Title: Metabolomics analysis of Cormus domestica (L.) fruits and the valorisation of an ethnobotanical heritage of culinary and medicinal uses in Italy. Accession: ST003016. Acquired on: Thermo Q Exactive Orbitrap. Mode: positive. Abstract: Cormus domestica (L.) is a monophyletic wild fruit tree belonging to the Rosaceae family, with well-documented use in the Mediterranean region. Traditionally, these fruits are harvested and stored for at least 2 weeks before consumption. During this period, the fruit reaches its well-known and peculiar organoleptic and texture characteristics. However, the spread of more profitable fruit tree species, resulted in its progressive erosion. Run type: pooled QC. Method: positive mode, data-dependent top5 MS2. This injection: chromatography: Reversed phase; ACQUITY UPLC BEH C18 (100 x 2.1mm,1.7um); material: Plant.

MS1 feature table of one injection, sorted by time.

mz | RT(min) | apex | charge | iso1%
181.0492 | 11.04 | 6.2e6 | - | -
279.1588 | 11.04 | 5.5e6 | 1 | 15
475.2360 | 11.04 | 4.8e6 | 1 | 33
121.0282 | 11.04 | 1.8e6 | - | -
167.0332 | 11.04 | 1.4e6 | - | -
113.1322 | 11.04 | 1.4e6 | - | -
71.0855 | 11.04 | 1.0e6 | - | -
409.2710 | 11.05 | 6.9e6 | 1 | 22
455.2675 | 11.05 | 6.2e6 | - | -
432.3679 | 11.05 | 4.6e6 | - | -
259.1901 | 11.05 | 4.3e6 | - | -
430.3885 | 11.05 | 4.1e6 | - | -
400.3414 | 11.05 | 2.7e6 | - | -
402.3576 | 11.05 | 2.6e6 | - | -
143.0701 | 11.05 | 2.1e6 | - | -
101.0596 | 11.05 | 1.4e6 | - | -
162.9915 | 11.05 | 1.0e6 | - | -
71.0844 | 11.05 | 8.2e5 | - | -
471.2391 | 11.05 | 7.7e5 | - | -
149.0181 | 11.07 | 6.1e5 | - | -
605.4383 | 11.09 | 5.3e6 | - | -
517.3860 | 11.09 | 5.1e6 | - | -
405.3333 | 11.09 | 6.9e5 | - | -
338.3414 | 11.10 | 1.6e6 | - | -
360.3234 | 11.10 | 1.0e6 | - | -
548.6123 | 11.10 | 7.6e5 | - | -
449.2893 | 11.11 | 5.8e6 | 1 | 28
536.6122 | 11.11 | 1.8e6 | - | -
338.2839 | 11.11 | 1.2e6 | - | -
162.9914 | 11.11 | 9.5e5 | - | -
149.0229 | 11.14 | 1.8e6 | - | -
324.3258 | 11.19 | 4.6e6 | - | -
346.3077 | 11.19 | 3.8e6 | - | -
141.9583 | 11.19 | 1.2e6 | - | -
149.0181 | 11.19 | 6.0e5 | - | -
149.0059 | 11.25 | 7.4e5 | - | -
811.6053 | 11.25 | 6.7e5 | 1 | 55
831.5738 | 11.25 | 6.3e5 | - | -
116.9817 | 11.25 | 5.8e5 | - | -
509.2848 | 11.25 | 5.7e5 | - | -
478.3886 | 11.26 | 1.9e6 | 1 | 33
334.3077 | 11.26 | 1.8e6 | - | -
312.3259 | 11.26 | 1.7e6 | - | -
457.2709 | 11.27 | 1.8e6 | 1 | 26
464.3730 | 11.27 | 1.8e6 | 1 | 32
859.6049 | 11.27 | 5.8e5 | - | -
149.0063 | 11.29 | 8.0e5 | - | -
492.4041 | 11.29 | 6.1e5 | - | -
149.0229 | 11.33 | 2.1e6 | - | -
162.9915 | 11.33 | 9.6e5 | - | -
225.0341 | 11.34 | 8.9e5 | - | -
433.3303 | 11.34 | 8.1e5 | - | -
455.3126 | 11.35 | 3.6e6 | 1 | 28
149.0229 | 11.40 | 1.9e6 | - | -
485.3597 | 11.42 | 8.4e5 | - | -
425.3609 | 11.44 | 8.1e5 | - | -
205.0569 | 11.46 | 6.8e5 | - | -
427.3778 | 11.48 | 6.7e6 | 1 | 28
465.3335 | 11.48 | 2.6e6 | 1 | 29
444.4043 | 11.48 | 1.7e6 | - | -
472.4353 | 11.48 | 1.6e6 | - | -
141.9583 | 11.48 | 1.2e6 | - | -
407.3490 | 11.50 | 2.0e6 | - | -
162.9915 | 11.50 | 1.0e6 | - | -
149.0229 | 11.51 | 1.5e6 | - | -
149.0065 | 11.51 | 7.1e5 | - | -
149.0182 | 11.52 | 6.7e5 | - | -
469.3284 | 11.54 | 3.7e6 | 1 | 36
447.3441 | 11.54 | 3.4e6 | 1 | 28
433.3647 | 11.54 | 2.8e6 | - | -
149.0060 | 11.55 | 8.5e5 | - | -
394.3463 | 11.56 | 3.4e6 | - | -
162.9913 | 11.56 | 1.1e6 | - | -
335.1250 | 11.63 | 5.6e5 | - | -
149.0066 | 11.64 | 9.1e5 | - | -
469.3282 | 11.71 | 1.6e6 | - | -
131.1622 | 11.71 | 1.5e6 | - | -
116.9901 | 11.71 | 5.8e5 | - | -
162.9914 | 11.72 | 1.1e6 | - | -
610.1836 | 11.73 | 4.0e6 | - | -
181.0831 | 11.73 | 9.9e5 | - | -
659.5215 | 11.78 | 7.0e5 | 1 | 50
691.5473 | 11.78 | 5.9e5 | - | -
201.0367 | 11.79 | 1.2e6 | - | -
204.0557 | 11.80 | 3.6e6 | - | -
149.0069 | 11.80 | 7.5e5 | - | -
177.9805 | 11.81 | 2.6e6 | - | -
141.9584 | 11.83 | 9.1e5 | - | -
657.5057 | 11.84 | 1.1e6 | 1 | 61
645.5422 | 11.87 | 7.7e5 | 1 | 45
197.0781 | 11.89 | 9.9e5 | - | -
162.9914 | 11.91 | 1.0e6 | - | -
217.0680 | 11.91 | 7.8e5 | - | -
684.2023 | 11.93 | 1.9e6 | - | -
804.5504 | 11.95 | 1.6e6 | - | -
116.9900 | 11.97 | 6.0e5 | - | -
585.3546 | 12.00 | 4.7e6 | 1 | 31
631.3506 | 12.00 | 1.7e6 | - | -
959.6564 | 12.00 | 1.3e6 | - | -
637.3680 | 12.01 | 6.7e6 | 1 | 41
592.4566 | 12.01 | 6.2e6 | 1 | 42
620.4880 | 12.01 | 2.5e6 | - | -
305.1382 | 12.01 | 1.7e6 | - | -
225.0392 | 12.01 | 1.6e6 | - | -
705.3554 | 12.01 | 1.2e6 | - | -
663.4528 | 12.03 | 6.7e6 | - | -
492.4407 | 12.03 | 2.8e6 | - | -
708.5111 | 12.03 | 2.7e6 | - | -
736.5420 | 12.03 | 2.4e6 | - | -
722.5265 | 12.04 | 5.3e6 | 1 | 52
513.3700 | 12.04 | 2.4e6 | - | -
149.0229 | 12.04 | 1.7e6 | - | -
149.0070 | 12.04 | 8.5e5 | - | -
162.9914 | 12.05 | 9.8e5 | - | -
885.6723 | 12.09 | 6.1e5 | - | -
463.4479 | 12.11 | 1.2e6 | - | -
917.6982 | 12.12 | 4.5e6 | 1 | 64
896.7688 | 12.12 | 3.2e6 | 1 | 63
877.7243 | 12.12 | 2.6e6 | 1 | 63
149.0230 | 12.12 | 1.7e6 | - | -
940.7907 | 12.12 | 7.6e5 | 1 | 62
141.9583 | 12.13 | 9.7e5 | - | -
459.3482 | 12.13 | 8.0e5 | 2 | 69
880.7464 | 12.13 | 7.1e5 | - | -
924.8028 | 12.13 | 6.4e5 | 1 | 68
969.7110 | 12.13 | 6.3e5 | 1 | 58
100.1887 | 12.13 | 5.7e5 | - | -
758.5686 | 12.16 | 5.6e6 | - | -
780.5505 | 12.16 | 2.8e6 | - | -
738.5038 | 12.16 | 1.7e6 | - | -
716.5217 | 12.17 | 2.8e6 | - | -
116.9816 | 12.17 | 7.0e5 | - | -
938.8158 | 12.17 | 7.0e5 | - | -
242.2838 | 12.20 | 2.1e6 | - | -
304.2996 | 12.20 | 1.8e6 | - | -
116.9898 | 12.22 | 6.2e5 | - | -
135.0025 | 12.24 | 6.1e5 | - | -
149.0070 | 12.25 | 8.5e5 | - | -
149.0180 | 12.25 | 7.6e5 | - | -
173.0417 | 12.26 | 9.6e5 | - | -
634.8754 | 12.30 | 1.1e6 | - | -
141.1384 | 12.32 | 8.9e5 | - | -
141.9583 | 12.32 | 8.5e5 | - | -
197.1144 | 12.32 | 6.4e5 | - | -
217.1043 | 12.33 | 2.1e6 | - | -
498.9006 | 12.33 | 1.9e6 | - | -
116.9814 | 12.33 | 6.8e5 | - | -
225.1093 | 12.34 | 1.8e6 | - | -
269.1356 | 12.36 | 5.9e5 | - | -
903.7362 | 12.37 | 6.6e6 | - | -
905.7466 | 12.38 | 1.5e6 | 1 | 32
919.7093 | 12.38 | 1.3e6 | 1 | 73
655.4690 | 12.38 | 1.3e6 | - | -
116.9900 | 12.38 | 6.9e5 | - | -
141.9583 | 12.41 | 8.5e5 | - | -
904.7432 | 12.42 | 4.3e6 | - | -
297.1959 | 12.42 | 1.3e6 | - | -
237.1457 | 12.42 | 1.0e6 | - | -
305.1569 | 12.43 | 7.6e5 | - | -
149.0181 | 12.45 | 8.3e5 | - | -
180.1355 | 12.45 | 7.2e5 | - | -
120.1017 | 12.47 | 9.6e5 | - | -
838.6367 | 12.47 | 7.7e5 | 1 | 67
245.0781 | 12.49 | 6.1e5 | - | -
261.1306 | 12.50 | 1.3e6 | - | -
216.9223 | 12.51 | 1.3e6 | - | -
170.9573 | 12.51 | 6.7e5 | - | -
249.1570 | 12.51 | 6.4e5 | - | -
764.8331 | 12.51 | 5.6e5 | - | -
702.8628 | 12.53 | 8.1e5 | - | -
162.9914 | 12.54 | 1.3e6 | - | -
149.0059 | 12.54 | 9.5e5 | - | -
116.9815 | 12.54 | 7.9e5 | - | -
141.9582 | 12.55 | 7.7e5 | - | -
116.1432 | 12.57 | 3.6e6 | - | -
75.0997 | 12.57 | 1.3e6 | - | -
272.9441 | 12.57 | 1.1e6 | - | -
267.0324 | 12.57 | 6.0e5 | - | -
213.1457 | 12.58 | 1.8e6 | - | -
353.1451 | 12.58 | 8.6e5 | - | -
199.0936 | 12.58 | 7.4e5 | - | -
566.8881 | 12.59 | 1.4e6 | - | -
80.9477 | 12.59 | 8.2e5 | - | -
174.1850 | 12.59 | 6.2e5 | - | -
236.0712 | 12.60 | 1.8e6 | - | -
204.9567 | 12.60 | 1.7e6 | - | -
628.8583 | 12.60 | 8.8e5 | - | -
116.9900 | 12.60 | 6.9e5 | - | -
424.8962 | 12.62 | 2.5e6 | - | -
86.0963 | 12.62 | 9.4e5 | - | -
349.1830 | 12.62 | 5.5e5 | - | -
149.0230 | 12.63 | 1.8e6 | - | -
548.5033 | 12.65 | 5.8e6 | 1 | 39
576.5345 | 12.65 | 3.6e6 | 1 | 36
475.4140 | 12.65 | 1.9e6 | - | -
560.5033 | 12.65 | 1.8e6 | - | -
255.1563 | 12.65 | 1.7e6 | - | -
107.0490 | 12.65 | 1.2e6 | - | -
227.9544 | 12.65 | 1.1e6 | - | -
340.9315 | 12.65 | 5.5e5 | - | -
